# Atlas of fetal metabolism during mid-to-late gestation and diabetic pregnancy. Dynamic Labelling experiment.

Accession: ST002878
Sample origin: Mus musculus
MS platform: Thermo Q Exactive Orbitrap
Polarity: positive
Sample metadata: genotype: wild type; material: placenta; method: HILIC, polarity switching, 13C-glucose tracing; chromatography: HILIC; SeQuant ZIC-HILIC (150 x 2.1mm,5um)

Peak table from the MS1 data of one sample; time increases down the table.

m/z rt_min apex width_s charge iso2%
212.0831 5.16 6.4e4 27 - -
178.0860 5.16 6.0e4 13 - -
109.1014 5.16 5.9e4 63 - -
129.0658 5.16 5.1e4 13 - -
213.1229 5.16 4.8e4 46 - -
174.1123 5.16 4.6e4 16 - -
227.0635 5.16 4.0e4 16 - -
313.1749 5.16 3.7e4 63 - -
112.1173 5.16 2.9e4 20 - -
147.0762 5.16 2.9e4 10 - -
217.1176 5.16 2.6e4 17 - -
186.2214 5.16 2.2e4 56 - -
279.1582 5.16 1.7e4 56 - -
143.0394 5.16 1.1e4 53 - -
204.0863 5.22 9.0e4 37 - -
275.1593 5.22 7.0e4 20 - -
186.0759 5.22 4.9e4 37 - -
338.3407 5.22 3.5e4 56 1 -
142.0861 5.22 3.2e4 60 - -
367.1492 5.22 2.5e4 13 - -
158.1537 5.22 2.2e4 56 - -
158.0810 5.22 1.5e4 56 - -
256.2628 5.22 1.2e4 37 - -
310.1487 5.22 1.2e4 14 - -
151.0964 5.22 9.8e3 53 - -
137.0960 5.22 8.4e3 34 - -
188.0549 5.22 7.0e3 34 - -
213.1594 5.22 6.9e3 37 - -
122.0600 5.22 6.9e3 27 - -
244.0786 5.28 6.5e4 33 1 -
130.0860 5.28 5.4e4 13 - -
111.0555 5.28 3.8e4 23 - -
120.0656 5.28 3.4e4 27 - -
184.0713 5.28 3.2e4 17 - -
232.1173 5.28 2.7e4 20 - -
221.0917 5.28 2.2e4 17 - -
122.0964 5.28 1.9e4 57 - -
136.0617 5.28 1.5e4 56 - -
194.1020 5.28 1.4e4 14 - -
391.9594 5.28 1.3e4 27 - -
159.0650 5.28 1.2e4 14 - -
245.1601 5.28 1.0e4 14 - -
290.1589 5.28 9.3e3 14 - -
153.1021 5.28 8.9e3 34 - -
226.1797 5.28 8.4e3 30 - -
124.1121 5.28 8.4e3 30 - -
156.1382 5.28 5.8e3 30 - -
100.0873 5.28 5.3e3 20 - -
88.0761 5.33 9.6e4 13 1 -
455.1795 5.33 6.5e4 17 - -
266.0740 5.33 5.3e4 17 - -
487.1768 5.33 4.3e4 14 - -
182.0478 5.33 3.7e4 14 - -
221.1127 5.33 2.1e4 20 - -
174.9976 5.33 1.7e4 17 - -
192.1016 5.33 1.6e4 17 - -
113.0477 5.33 1.4e4 14 - -
113.0599 5.33 1.4e4 37 - -
396.9149 5.33 1.2e4 37 - -
220.1171 5.33 9.7e3 20 - -
132.0654 5.33 9.3e3 37 - -
177.0755 5.33 7.8e3 14 - -
300.9273 5.33 7.4e3 17 - -
292.1745 5.33 7.1e3 14 - -
139.1116 5.33 7.0e3 34 - -
140.0696 5.33 6.6e3 20 - -
246.1329 5.33 6.5e3 27 - -
274.1390 5.39 1.0e5 17 1 -
194.0479 5.39 9.8e4 20 1 -
95.0859 5.39 9.5e4 30 - -
204.1337 5.39 5.4e4 20 - -
74.0242 5.39 4.9e4 17 - -
294.1805 5.39 4.8e4 17 - -
154.0972 5.39 4.8e4 13 - -
295.1280 5.39 4.7e4 17 - -
310.1388 5.39 3.7e4 20 - -
180.1015 5.39 3.0e4 20 - -
228.1227 5.39 2.7e4 33 - -
228.1953 5.39 2.7e4 60 - -
146.0268 5.39 2.6e4 20 - -
256.1285 5.39 1.9e4 13 - -
212.0329 5.39 1.7e4 30 - -
280.1593 5.39 1.5e4 13 - -
156.0652 5.39 1.3e4 23 - -
166.1072 5.39 1.1e4 20 - -
158.0269 5.39 1.0e4 17 - -
216.0294 5.39 9.7e3 17 - -
108.0810 5.39 8.4e3 50 - -
227.1387 5.39 7.9e3 20 - -
370.2326 5.39 7.7e3 30 - -
127.0499 5.44 7.7e4 20 - -
365.2061 5.44 5.7e4 63 1 -
257.1240 5.44 2.2e4 23 - -
220.1324 5.44 1.8e4 40 - -
205.1005 5.44 1.8e4 27 - -
283.1646 5.44 1.7e4 53 - -
245.0761 5.44 1.5e4 14 - -
154.0441 5.44 1.4e4 50 - -
209.0554 5.44 1.3e4 14 - -
89.0601 5.44 1.1e4 34 - -
